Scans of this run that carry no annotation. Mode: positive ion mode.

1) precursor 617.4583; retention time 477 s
109.0725 | 16 / 118.0690 | 12 / 195.1474 | 13 / 208.1429 | 12 / 244.1778 | 14 / 292.1188 | 14 / 317.1744 | 70 / 319.1832 | 18 / 426.3605 | 12 / 531.3556 | 12 / 614.4136 | 12 / 615.4222 | 26 / 615.4583 | 15 / 617.4609 | 1000

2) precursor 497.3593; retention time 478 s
105.0707 | 141 / 107.0746 | 128 / 109.0649 | 137 / 127.1086 | 137 / 143.0691 | 191 / 166.1408 | 131 / 191.1097 | 169 / 209.1586 | 148 / 270.2430 | 137 / 381.2733 | 191 / 382.2764 | 202 / 495.3129 | 160 / 495.3518 | 229 / 497.3649 | 1000

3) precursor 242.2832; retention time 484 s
241.2074 | 103 / 242.2837 | 1000 / 242.7219 | 82

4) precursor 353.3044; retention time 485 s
117.0696 | 124 / 127.0913 | 78 / 165.1242 | 116 / 293.1681 | 75 / 307.2592 | 474 / 308.2634 | 113 / 312.3144 | 95 / 331.3033 | 309 / 332.3012 | 109 / 335.3309 | 137 / 351.1731 | 82 / 351.2059 | 245 / 351.2705 | 65 / 353.3011 | 1000

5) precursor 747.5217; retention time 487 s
115.0782 | 7 / 184.0730 | 7 / 210.1146 | 7 / 295.1557 | 7 / 311.2943 | 14 / 403.2891 | 7 / 422.3340 | 7 / 463.2631 | 21 / 614.4207 | 7 / 727.5320 | 7 / 744.5217 | 7 / 744.5618 | 12 / 745.5269 | 23 / 747.5204 | 1000

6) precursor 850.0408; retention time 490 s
167.1072 | 158 / 299.9182 | 153 / 327.2065 | 191 / 401.3416 | 155 / 505.3456 | 293 / 563.9567 | 155 / 583.9849 | 187 / 675.9705 | 139 / 808.0003 | 1000 / 809.0111 | 190 / 847.5364 | 128 / 847.5688 | 154 / 847.6119 | 169 / 850.0474 | 537

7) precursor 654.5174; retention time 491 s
99.0430 | 196 / 133.0869 | 210 / 175.1407 | 169 / 239.1455 | 239 / 311.2946 | 1000 / 312.2952 | 394 / 337.0988 | 175 / 411.3531 | 178 / 440.3638 | 210 / 469.3618 | 244 / 573.4485 | 561 / 637.5126 | 200 / 651.4693 | 282 / 654.5260 | 806

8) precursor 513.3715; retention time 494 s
95.0891 | 895 / 113.0564 | 695 / 118.0947 | 705 / 155.1095 | 790 / 177.1223 | 642 / 183.0984 | 632 / 229.2177 | 1000 / 297.2188 | 663 / 313.0307 | 726 / 357.1737 | 695 / 446.3165 | 632 / 455.2834 | 632 / 507.3524 | 747 / 511.3464 | 726

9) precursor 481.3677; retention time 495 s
99.0454 | 63 / 111.0043 | 60 / 140.1195 | 66 / 161.1007 | 70 / 170.1544 | 70 / 181.0892 | 89 / 207.1362 | 62 / 249.1837 | 66 / 436.4286 | 93 / 463.3725 | 73 / 478.3621 | 67 / 479.3427 | 60 / 479.3523 | 87 / 481.3721 | 1000

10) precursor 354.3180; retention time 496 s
97.1059 | 244 / 203.1776 | 186 / 205.1262 | 215 / 211.2355 | 144 / 216.1254 | 163 / 229.1241 | 167 / 313.2921 | 192 / 314.2961 | 292 / 319.1863 | 141 / 319.2440 | 231 / 327.2910 | 141 / 331.3079 | 1000 / 332.3192 | 138 / 337.2407 | 170

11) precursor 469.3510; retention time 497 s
137.1281 | 804 / 175.0986 | 710 / 177.0919 | 785 / 178.1198 | 654 / 183.0998 | 888 / 195.1323 | 720 / 197.1282 | 907 / 198.1192 | 626 / 263.1983 | 776 / 289.1912 | 701 / 409.3387 | 794 / 410.3483 | 691 / 449.3535 | 907 / 467.3718 | 1000

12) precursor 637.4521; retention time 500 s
95.0865 | 555 / 129.0538 | 315 / 130.1613 | 410 / 139.0767 | 380 / 166.0931 | 355 / 175.1460 | 370 / 283.2606 | 395 / 354.2396 | 320 / 397.3807 | 790 / 425.3449 | 320 / 634.4464 | 530 / 634.4714 | 535 / 635.4081 | 1000 / 635.4547 | 545

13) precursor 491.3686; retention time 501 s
100.0784 | 43 / 102.0768 | 49 / 109.0637 | 60 / 109.0960 | 42 / 151.1087 | 72 / 171.1151 | 43 / 199.1736 | 48 / 203.1076 | 47 / 217.1125 | 47 / 235.1285 | 345 / 488.3747 | 47 / 488.8486 | 58 / 489.3568 | 91 / 491.3657 | 1000

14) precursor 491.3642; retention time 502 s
95.0822 | 57 / 107.0481 | 62 / 113.1285 | 62 / 135.1132 | 79 / 189.0863 | 170 / 209.1110 | 62 / 233.1085 | 277 / 234.1113 | 151 / 235.1302 | 206 / 351.2838 | 55 / 355.3248 | 57 / 432.3468 | 55 / 489.3465 | 1000 / 491.3628 | 630

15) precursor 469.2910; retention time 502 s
129.0927 | 43 / 133.0997 | 62 / 183.1023 | 41 / 190.0994 | 38 / 193.1124 | 46 / 197.1473 | 49 / 243.2053 | 49 / 267.2524 | 60 / 279.2308 | 46 / 281.2334 | 83 / 340.0549 | 42 / 467.3492 | 183 / 467.4056 | 43 / 469.2850 | 1000

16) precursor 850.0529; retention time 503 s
233.1949 | 184 / 237.9574 | 149 / 243.9157 | 159 / 315.1652 | 149 / 329.1572 | 137 / 349.2069 | 141 / 434.2622 | 161 / 478.3415 | 147 / 676.0146 | 195 / 807.9757 | 1000 / 809.0175 | 201 / 847.5043 | 182 / 847.5569 | 296 / 847.6111 | 195

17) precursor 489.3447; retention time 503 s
95.0488 | 32 / 95.0833 | 46 / 101.0750 | 39 / 111.1176 | 38 / 119.1091 | 30 / 161.0907 | 30 / 215.1195 | 30 / 233.1102 | 684 / 234.1106 | 94 / 235.1258 | 137 / 235.1531 | 32 / 411.3721 | 41 / 473.4303 | 39 / 489.3414 | 1000

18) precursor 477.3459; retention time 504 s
89.0502 | 479 / 171.1346 | 1000 / 191.1142 | 908 / 207.0962 | 639 / 225.1550 | 496 / 238.1040 | 538 / 239.1780 | 521 / 241.2086 | 487 / 253.1335 | 672 / 255.2221 | 622 / 312.1226 | 613 / 441.3192 | 563 / 441.3483 | 605 / 474.3345 | 588

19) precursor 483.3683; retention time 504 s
95.0779 | 245 / 109.0870 | 245 / 161.0508 | 265 / 165.1254 | 521 / 175.1093 | 257 / 193.0980 | 280 / 211.1251 | 1000 / 242.1413 | 241 / 353.2545 | 265 / 388.1933 | 249 / 449.1984 | 245 / 463.4091 | 284 / 481.2906 | 331 / 481.3498 | 444

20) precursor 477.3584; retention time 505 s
105.0784 | 628 / 125.0627 | 386 / 149.0266 | 407 / 169.0158 | 371 / 173.1256 | 357 / 177.1428 | 429 / 206.1566 | 464 / 209.1082 | 414 / 213.1108 | 486 / 219.1805 | 1000 / 237.1979 | 371 / 255.2235 | 628 / 261.0870 | 329 / 306.2899 | 314

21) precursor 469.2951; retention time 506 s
123.0833 | 138 / 177.1298 | 205 / 179.1069 | 144 / 183.1395 | 140 / 185.1175 | 129 / 193.1213 | 149 / 193.1592 | 144 / 195.1348 | 526 / 205.2034 | 188 / 213.1474 | 343 / 280.0856 | 165 / 451.3786 | 467 / 466.3703 | 144 / 469.2902 | 1000

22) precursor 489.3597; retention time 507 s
97.1105 | 212 / 107.0930 | 293 / 149.0771 | 246 / 159.1020 | 249 / 169.0908 | 263 / 192.1307 | 205 / 217.1940 | 205 / 233.1250 | 700 / 235.1262 | 314 / 257.1846 | 334 / 305.1681 | 283 / 487.3100 | 198 / 487.3782 | 700 / 489.3661 | 1000

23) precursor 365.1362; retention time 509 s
98.9799 | 37 / 123.0817 | 105 / 145.0948 | 113 / 224.1241 | 71 / 226.9411 | 92 / 243.0953 | 91 / 253.1129 | 104 / 277.1454 | 29 / 307.1477 | 64 / 320.2679 | 24 / 323.2566 | 100 / 363.1588 | 49 / 363.2087 | 68 / 365.1359 | 1000

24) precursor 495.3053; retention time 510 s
127.0839 | 187 / 193.0925 | 187 / 233.1595 | 198 / 253.0979 | 201 / 257.1866 | 176 / 325.1841 | 228 / 355.2647 | 245 / 459.3771 | 184 / 469.3175 | 189 / 475.2791 | 195 / 479.4358 | 181 / 492.3717 | 304 / 493.3791 | 304 / 495.3007 | 1000

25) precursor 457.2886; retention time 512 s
97.0633 | 144 / 160.0731 | 104 / 197.0807 | 92 / 206.1976 | 132 / 217.1965 | 125 / 263.2120 | 94 / 351.2671 | 101 / 401.3360 | 123 / 403.2104 | 111 / 425.3793 | 94 / 438.3426 | 106 / 438.4258 | 108 / 455.3799 | 127 / 457.2895 | 1000

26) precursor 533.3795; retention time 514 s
93.0716 | 59 / 101.0616 | 36 / 133.0812 | 29 / 174.1531 | 27 / 175.1296 | 28 / 249.1111 | 40 / 253.1929 | 30 / 257.1579 | 33 / 341.3427 | 28 / 475.3012 | 41 / 516.4721 | 27 / 531.3852 | 47 / 531.4293 | 34 / 533.3810 | 1000

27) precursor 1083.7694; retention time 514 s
87.0443 | 110 / 175.1277 | 120 / 209.1545 | 103 / 228.1165 | 91 / 273.1877 | 133 / 297.1495 | 94 / 335.1489 | 130 / 413.3625 | 93 / 439.3894 | 111 / 461.2589 | 138 / 506.0955 | 116 / 1079.6793 | 132 / 1081.7784 | 125 / 1083.7667 | 1000

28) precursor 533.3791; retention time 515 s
101.0718 | 52 / 117.0927 | 51 / 193.0803 | 48 / 205.1278 | 60 / 219.2131 | 54 / 221.1426 | 84 / 233.1696 | 53 / 249.1150 | 50 / 259.1647 | 67 / 280.2583 | 57 / 283.1688 | 104 / 531.3761 | 83 / 531.3926 | 75 / 533.3821 | 1000

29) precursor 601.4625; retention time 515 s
125.1366 | 137 / 176.0581 | 139 / 186.0949 | 130 / 191.1429 | 125 / 193.0850 | 143 / 197.1343 | 180 / 269.2726 | 120 / 345.2053 | 500 / 346.2071 | 171 / 411.3564 | 259 / 584.4755 | 120 / 598.4630 | 236 / 599.4445 | 324 / 601.4539 | 1000

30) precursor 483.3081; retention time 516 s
121.1025 | 79 / 167.1076 | 104 / 169.0828 | 74 / 172.0966 | 85 / 201.1677 | 67 / 204.1373 | 69 / 209.1603 | 94 / 228.2322 | 76 / 229.1439 | 92 / 307.1363 | 81 / 481.2702 | 87 / 481.3586 | 159 / 481.3982 | 98 / 483.3045 | 1000

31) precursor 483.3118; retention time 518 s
107.0855 | 134 / 150.0905 | 99 / 163.1085 | 100 / 166.1334 | 93 / 173.0492 | 116 / 181.1255 | 102 / 185.0820 | 93 / 223.1689 | 103 / 237.2216 | 98 / 309.1719 | 99 / 309.2724 | 103 / 481.3543 | 116 / 481.4346 | 116 / 483.3073 | 1000

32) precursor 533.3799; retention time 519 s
130.1598 | 239 / 135.0787 | 297 / 173.1535 | 254 / 187.1072 | 268 / 215.1747 | 225 / 251.1195 | 235 / 259.1593 | 232 / 263.2382 | 355 / 270.3009 | 308 / 275.1721 | 478 / 280.2573 | 250 / 292.1562 | 232 / 531.3582 | 641 / 533.3854 | 1000

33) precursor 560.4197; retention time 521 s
97.0992 | 51 / 115.0757 | 133 / 115.1117 | 564 / 116.1144 | 101 / 117.0907 | 1000 / 118.0931 | 62 / 157.1213 | 61 / 173.1542 | 758 / 174.1544 | 56 / 175.1323 | 673 / 231.1968 | 66 / 233.1743 | 338 / 291.2171 | 173 / 349.2589 | 156

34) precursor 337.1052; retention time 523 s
97.0987 | 33 / 109.1009 | 53 / 125.0926 | 41 / 135.1190 | 37 / 151.0702 | 32 / 169.0345 | 34 / 206.1262 | 34 / 209.1875 | 37 / 268.1316 | 34 / 320.1478 | 43 / 321.3172 | 35 / 322.3059 | 40 / 335.1841 | 98 / 337.1038 | 1000

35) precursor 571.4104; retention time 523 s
81.0303 | 146 / 101.0952 | 205 / 115.0751 | 134 / 115.1118 | 1000 / 117.0909 | 263 / 118.0951 | 117 / 173.1534 | 863 / 174.1568 | 176 / 175.1338 | 275 / 231.1965 | 281 / 233.1751 | 167 / 317.1698 | 335 / 487.3287 | 98 / 571.4028 | 101

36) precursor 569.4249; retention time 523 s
81.0273 | 138 / 101.0963 | 244 / 115.1106 | 479 / 117.0914 | 833 / 173.1525 | 1000 / 174.1573 | 236 / 233.1785 | 272 / 295.1933 | 251 / 317.1725 | 212 / 411.3669 | 155 / 429.2784 | 152 / 503.3627 | 152 / 567.4277 | 155 / 569.4330 | 229

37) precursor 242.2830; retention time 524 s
143.1068 | 1000 / 151.1122 | 811 / 185.0753 | 943 / 227.2053 | 773

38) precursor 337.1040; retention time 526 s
97.0975 | 59 / 99.0451 | 58 / 100.0780 | 91 / 170.1595 | 44 / 247.2426 | 65 / 263.1617 | 47 / 282.2850 | 110 / 296.0082 | 61 / 319.2976 | 73 / 321.3082 | 47 / 335.1742 | 86 / 335.2194 | 155 / 335.2696 | 36 / 337.1066 | 1000

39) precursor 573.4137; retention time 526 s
157.1081 | 91 / 179.1003 | 100 / 226.2242 | 99 / 244.1010 | 88 / 245.1030 | 93 / 271.2292 | 87 / 317.1720 | 1000 / 318.1730 | 203 / 319.1943 | 244 / 366.1467 | 85 / 571.3091 | 83 / 571.4095 | 93 / 571.4511 | 285 / 573.4054 | 980

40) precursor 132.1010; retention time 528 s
86.0972 | 363 / 132.1016 | 1000

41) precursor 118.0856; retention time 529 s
98.9503 | 233 / 118.0855 | 1000

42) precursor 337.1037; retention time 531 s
133.1018 | 52 / 151.1186 | 63 / 163.1443 | 38 / 179.1452 | 51 / 181.0748 | 47 / 199.1473 | 47 / 251.2442 | 49 / 285.2513 | 33 / 292.1696 | 52 / 294.9086 | 48 / 321.3156 | 117 / 335.1812 | 40 / 335.2153 | 31 / 337.1029 | 1000

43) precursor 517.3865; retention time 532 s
111.0418 | 93 / 178.1192 | 109 / 185.1173 | 125 / 233.0441 | 141 / 233.1143 | 230 / 234.1169 | 141 / 235.1295 | 477 / 248.2362 | 96 / 415.0284 | 95 / 469.3173 | 105 / 502.4641 | 130 / 503.3940 | 146 / 515.3513 | 357 / 517.3799 | 1000

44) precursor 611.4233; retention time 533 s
115.1121 | 218 / 117.0930 | 53 / 123.1221 | 47 / 173.1512 | 109 / 185.1000 | 45 / 214.1512 | 59 / 283.2652 | 108 / 284.2685 | 53 / 302.2103 | 55 / 311.2951 | 56 / 487.3321 | 40 / 600.4389 | 60 / 609.4782 | 41 / 611.4235 | 1000

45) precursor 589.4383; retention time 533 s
101.0971 | 143 / 115.0766 | 86 / 115.1118 | 773 / 117.0912 | 1000 / 173.1216 | 62 / 173.1526 | 783 / 174.1587 | 74 / 175.1328 | 909 / 176.1360 | 71 / 233.1739 | 451 / 251.1882 | 73 / 291.2181 | 169 / 349.2606 | 126 / 407.3061 | 104

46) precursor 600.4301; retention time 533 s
81.0308 | 167 / 115.0743 | 94 / 115.1116 | 472 / 117.0901 | 348 / 173.1537 | 1000 / 174.1578 | 97 / 175.1332 | 295 / 214.1542 | 89 / 231.1958 | 276 / 233.1727 | 320 / 234.1740 | 80 / 243.1764 | 100 / 291.2186 | 91 / 429.2822 | 95

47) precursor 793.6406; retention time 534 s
115.0786 | 184 / 117.0895 | 1000 / 145.1205 | 702 / 146.1223 | 264 / 175.1319 | 971 / 195.1029 | 131 / 233.1749 | 704 / 234.1770 | 128 / 283.2634 | 130 / 289.2492 | 109 / 291.2177 | 522 / 405.2972 | 112 / 453.3005 | 105 / 465.3314 | 121

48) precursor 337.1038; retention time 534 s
107.0835 | 141 / 124.0824 | 189 / 128.1066 | 273 / 142.1240 | 195 / 183.1042 | 202 / 209.0711 | 162 / 209.1919 | 145 / 277.1844 | 121 / 291.1929 | 148 / 307.1845 | 226 / 321.2005 | 151 / 335.1857 | 141 / 335.2174 | 427 / 337.1075 | 1000

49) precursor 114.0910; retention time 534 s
93.9560 | 141 / 114.0908 | 1000

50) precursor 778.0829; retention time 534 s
101.0966 | 63 / 143.0873 | 62 / 225.9285 | 62 / 227.1313 | 87 / 229.1463 | 65 / 317.9514 | 79 / 337.2301 | 75 / 561.9746 | 123 / 693.9922 | 1000 / 694.9884 | 141 / 736.0429 | 275 / 775.5454 | 95 / 775.5820 | 93 / 778.0839 | 309

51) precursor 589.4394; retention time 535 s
97.1024 | 54 / 101.0979 | 120 / 115.1121 | 448 / 117.0900 | 868 / 118.0979 | 63 / 173.1540 | 1000 / 175.1325 | 666 / 176.1342 | 60 / 233.1735 | 584 / 234.1783 | 59 / 291.2158 | 99 / 292.2179 | 82 / 349.2597 | 61 / 407.2958 | 70

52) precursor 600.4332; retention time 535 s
81.0338 | 130 / 101.0965 | 172 / 115.1110 | 1000 / 117.0913 | 802 / 124.0881 | 232 / 133.0889 | 123 / 173.1540 | 816 / 175.1317 | 557 / 214.1544 | 191 / 231.1945 | 354 / 233.1740 | 289 / 291.2211 | 132 / 319.1860 | 136 / 349.2578 | 206

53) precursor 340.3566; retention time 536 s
99.0858 | 603 / 113.1293 | 459 / 114.0896 | 459 / 163.0739 | 1000 / 163.1427 | 349 / 165.1362 | 377 / 185.0822 | 432 / 195.1414 | 445 / 263.2085 | 363 / 277.2239 | 445 / 293.2019 | 390 / 309.1621 | 349 / 323.2238 | 616 / 325.1438 | 397

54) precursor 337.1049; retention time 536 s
109.0947 | 96 / 121.0987 | 146 / 135.1300 | 38 / 161.0957 | 207 / 167.1317 | 121 / 195.1376 | 162 / 201.1263 | 129 / 203.1848 | 167 / 223.2026 | 202 / 225.0583 | 172 / 291.2702 | 91 / 292.2733 | 114 / 322.3162 | 106 / 337.1041 | 1000

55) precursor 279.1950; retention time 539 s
91.0523 | 230 / 95.0831 | 189 / 99.0455 | 166 / 101.0530 | 161 / 105.0725 | 223 / 123.1179 | 312 / 126.0987 | 174 / 137.0916 | 141 / 167.9885 | 177 / 191.0973 | 135 / 193.0986 | 128 / 245.2225 | 143 / 260.2102 | 130 / 279.1979 | 1000

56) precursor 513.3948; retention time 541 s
109.1006 | 190 / 173.0855 | 125 / 174.1595 | 121 / 189.1616 | 320 / 191.1792 | 466 / 201.1602 | 260 / 203.1787 | 722 / 249.1906 | 148 / 263.2032 | 251 / 264.1966 | 168 / 307.2137 | 143 / 453.3704 | 120 / 454.3766 | 121 / 513.3981 | 1000

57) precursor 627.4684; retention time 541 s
81.0315 | 89 / 101.0959 | 76 / 115.1113 | 644 / 117.0910 | 653 / 173.1532 | 1000 / 174.1565 | 89 / 175.1325 | 583 / 231.1942 | 288 / 233.1734 | 446 / 234.1765 | 78 / 243.1761 | 119 / 291.2173 | 188 / 349.2608 | 93 / 627.4763 | 89

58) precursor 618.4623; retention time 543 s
101.0959 | 82 / 115.0757 | 173 / 115.1113 | 611 / 117.0903 | 961 / 118.0947 | 99 / 173.1528 | 1000 / 174.1524 | 75 / 175.1315 | 938 / 231.1927 | 129 / 233.1726 | 527 / 234.1759 | 92 / 291.2141 | 188 / 349.2576 | 135 / 465.3373 | 82

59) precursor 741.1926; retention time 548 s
167.1060 | 163 / 175.1338 | 155 / 203.1256 | 170 / 233.1716 | 161 / 239.0933 | 255 / 265.0184 | 197 / 299.0592 | 874 / 300.0584 | 257 / 301.0566 | 180 / 359.0297 | 369 / 429.0837 | 226 / 431.0862 | 186 / 503.1110 | 1000 / 504.1080 | 221

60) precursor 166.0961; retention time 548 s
103.0755 | 106 / 123.0794 | 119 / 124.0902 | 207 / 166.0971 | 1000

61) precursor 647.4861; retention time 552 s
101.0957 | 92 / 115.0740 | 103 / 115.1109 | 586 / 116.1150 | 92 / 117.0908 | 730 / 173.1529 | 1000 / 174.1591 | 132 / 175.1320 | 825 / 176.1344 | 120 / 231.1971 | 160 / 233.1735 | 465 / 291.2173 | 168 / 349.2573 | 83 / 407.2996 | 80

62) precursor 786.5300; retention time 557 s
115.0730 | 93 / 123.0894 | 187 / 124.0869 | 1000 / 175.1350 | 109 / 243.1821 | 65 / 281.2031 | 75 / 439.2014 | 148 / 495.2579 | 136 / 551.3306 | 143 / 607.4018 | 63 / 663.4502 | 624 / 664.4551 | 311 / 665.4562 | 82 / 786.5269 | 171

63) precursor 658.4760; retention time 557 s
81.0296 | 99 / 101.0975 | 87 / 115.0732 | 111 / 115.1116 | 396 / 116.1164 | 74 / 117.0917 | 438 / 173.1526 | 1000 / 175.1334 | 277 / 231.1938 | 297 / 233.1742 | 239 / 289.2339 | 156 / 291.2191 | 155 / 349.2546 | 93 / 425.3062 | 83

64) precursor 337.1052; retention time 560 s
87.0427 | 115 / 93.0718 | 150 / 111.0853 | 154 / 123.0908 | 208 / 152.1125 | 100 / 193.1998 | 98 / 236.1735 | 119 / 291.1953 | 111 / 319.2499 | 147 / 321.3078 | 139 / 324.2642 | 91 / 335.1433 | 115 / 335.1825 | 89 / 337.1056 | 1000

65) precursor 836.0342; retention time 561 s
87.0418 | 456 / 117.0901 | 398 / 118.0952 | 298 / 175.1311 | 605 / 203.1267 | 417 / 204.1304 | 605 / 233.1675 | 278 / 258.1603 | 230 / 271.1846 | 301 / 279.1772 | 359 / 335.3058 | 259 / 808.0217 | 715 / 833.6123 | 324 / 836.0426 | 1000

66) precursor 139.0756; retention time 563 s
138.0905 | 152 / 138.1296 | 130 / 139.0763 | 1000 / 139.1138 | 426

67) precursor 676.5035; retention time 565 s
101.0953 | 91 / 115.0750 | 209 / 115.1118 | 885 / 117.0910 | 907 / 173.1540 | 1000 / 174.1558 | 103 / 175.1324 | 758 / 176.1353 | 86 / 231.1962 | 283 / 233.1756 | 796 / 234.1781 | 106 / 291.2167 | 241 / 349.2584 | 133 / 407.3043 | 73

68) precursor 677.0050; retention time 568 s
101.0949 | 85 / 115.0771 | 192 / 115.1114 | 786 / 117.0916 | 1000 / 173.1140 | 118 / 173.1533 | 952 / 174.1566 | 146 / 175.1328 | 711 / 231.1937 | 309 / 233.1748 | 542 / 289.2437 | 97 / 291.2182 | 326 / 349.2559 | 186 / 407.3040 | 104

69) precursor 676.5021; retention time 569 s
101.0965 | 70 / 115.0750 | 104 / 115.1114 | 488 / 117.0912 | 583 / 157.1223 | 70 / 173.1534 | 1000 / 174.1645 | 80 / 175.1330 | 677 / 231.1960 | 129 / 233.1776 | 314 / 291.2181 | 194 / 349.2581 | 114 / 407.3056 | 83 / 465.3431 | 69

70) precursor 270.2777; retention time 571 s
95.0873 | 150 / 97.0968 | 53 / 101.0603 | 122 / 130.1247 | 142 / 180.0773 | 73 / 199.0990 | 130 / 207.1232 | 177 / 251.1204 | 108 / 251.1395 | 168 / 251.1632 | 144 / 270.2757 | 1000

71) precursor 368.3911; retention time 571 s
205.2027 | 77 / 215.1737 | 81 / 218.1612 | 88 / 219.2040 | 60 / 229.1510 | 46 / 237.2193 | 59 / 241.1931 | 57 / 269.1094 | 61 / 311.1015 | 57 / 333.2697 | 61 / 350.2655 | 78 / 351.1740 | 50 / 366.3297 | 46 / 368.3855 | 1000

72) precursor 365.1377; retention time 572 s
124.0873 | 131 / 139.1106 | 122 / 153.0900 | 138 / 201.1635 | 88 / 229.0864 | 129 / 251.0460 | 161 / 267.1645 | 115 / 319.1909 | 102 / 335.2910 | 95 / 349.2403 | 136 / 363.2126 | 100 / 363.2478 | 229 / 365.1417 | 1000

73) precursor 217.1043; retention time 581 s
123.0813 | 57 / 158.0909 | 208 / 172.0790 | 64 / 174.9478 | 38 / 217.1059 | 1000

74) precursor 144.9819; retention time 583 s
86.0621 | 126 / 86.0953 | 76 / 100.8997 | 31 / 121.9669 | 390 / 123.9897 | 71 / 144.9821 | 1000

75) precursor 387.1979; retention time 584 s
109.0610 | 223 / 127.0690 | 172 / 135.1116 | 153 / 198.0810 | 156 / 255.1188 | 175 / 288.1694 | 210 / 295.1820 | 153 / 299.0574 | 188 / 349.2246 | 143 / 367.2416 | 137 / 385.1892 | 258 / 385.2534 | 449 / 385.2967 | 140 / 387.1975 | 1000

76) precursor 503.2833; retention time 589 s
123.0031 | 126 / 198.0849 | 122 / 221.1171 | 120 / 303.1978 | 162 / 355.1595 | 131 / 384.1758 | 129 / 399.2317 | 140 / 439.3237 | 178 / 458.2770 | 126 / 460.4964 | 144 / 501.2038 | 122 / 501.2473 | 217 / 501.3705 | 230 / 503.2862 | 1000

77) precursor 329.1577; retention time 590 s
80.9473 | 294 / 99.0441 | 188 / 138.0655 | 175 / 141.0951 | 323 / 157.1261 | 198 / 183.0693 | 254 / 197.0770 | 172 / 209.1217 | 165 / 254.9888 | 205 / 255.1320 | 264 / 256.1183 | 168 / 309.2060 | 231 / 327.2123 | 175 / 329.1561 | 1000

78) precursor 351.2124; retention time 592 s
196.9868 | 135 / 211.0978 | 148 / 225.1028 | 132 / 233.0785 | 135 / 262.2183 | 74 / 279.1273 | 125 / 290.1448 | 109 / 330.0576 | 115 / 333.2174 | 155 / 349.1963 | 399 / 349.2422 | 188 / 351.2160 | 1000

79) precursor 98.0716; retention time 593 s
97.0366 | 64 / 97.0736 | 113 / 98.0711 | 1000 / 98.4307 | 17

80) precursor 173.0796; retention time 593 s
128.1055 | 191 / 130.0573 | 109 / 173.0779 | 1000

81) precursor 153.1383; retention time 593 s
152.0830 | 214 / 153.0699 | 327 / 153.1032 | 170 / 153.1381 | 1000

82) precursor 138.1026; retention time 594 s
137.0619 | 105 / 137.1066 | 292 / 137.9598 | 86 / 138.1007 | 1000

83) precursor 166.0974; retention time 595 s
81.0443 | 82 / 108.0609 | 84 / 110.0542 | 41 / 120.0860 | 62 / 124.0844 | 122 / 125.0773 | 78 / 148.0845 | 126 / 166.0993 | 1000

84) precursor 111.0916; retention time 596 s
87.9998 | 157 / 97.9502 | 94 / 98.9600 | 102 / 100.0138 | 155 / 108.9603 | 71 / 111.0879 | 1000

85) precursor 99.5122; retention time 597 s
90.9502 | 322 / 92.9491 | 322 / 97.0066 | 1000 / 98.0085 | 247

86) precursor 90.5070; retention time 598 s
87.0040 | 1000 / 88.0029 | 208

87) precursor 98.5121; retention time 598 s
87.0036 | 1000 / 88.0027 | 318 / 96.0121 | 177 / 97.0084 | 124

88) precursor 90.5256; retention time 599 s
77.9981 | 899 / 79.0125 | 889 / 87.0057 | 1000 / 88.0026 | 505 / 88.0198 | 768

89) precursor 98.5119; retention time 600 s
77.9974 | 86 / 87.0037 | 1000 / 87.9595 | 66 / 88.0041 | 86 / 89.9356 | 60 / 96.0062 | 180 / 97.0087 | 76

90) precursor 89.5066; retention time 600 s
78.0005 | 58 / 81.9394 | 21 / 87.0045 | 1000 / 88.0035 | 22

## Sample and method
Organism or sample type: Homo sapiens
Mass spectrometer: maXis
Study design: Skin swabs from the faces of 6 volunteers were profiled by MS/MS before and during daily use of a facial cleanser. Samples came from several face locations at a washout baseline and at several times after first use and after 2 weeks of use. The design tests how the cleanser changes the skin chemistry over time.
Preparation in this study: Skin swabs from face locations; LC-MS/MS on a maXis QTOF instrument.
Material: facial skin swab
Treatment: Colgate facial cleanser
Time: day 1, 8 hours after first use
Title: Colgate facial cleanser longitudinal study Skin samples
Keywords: Facial cleanser, skin, temporal
MassIVE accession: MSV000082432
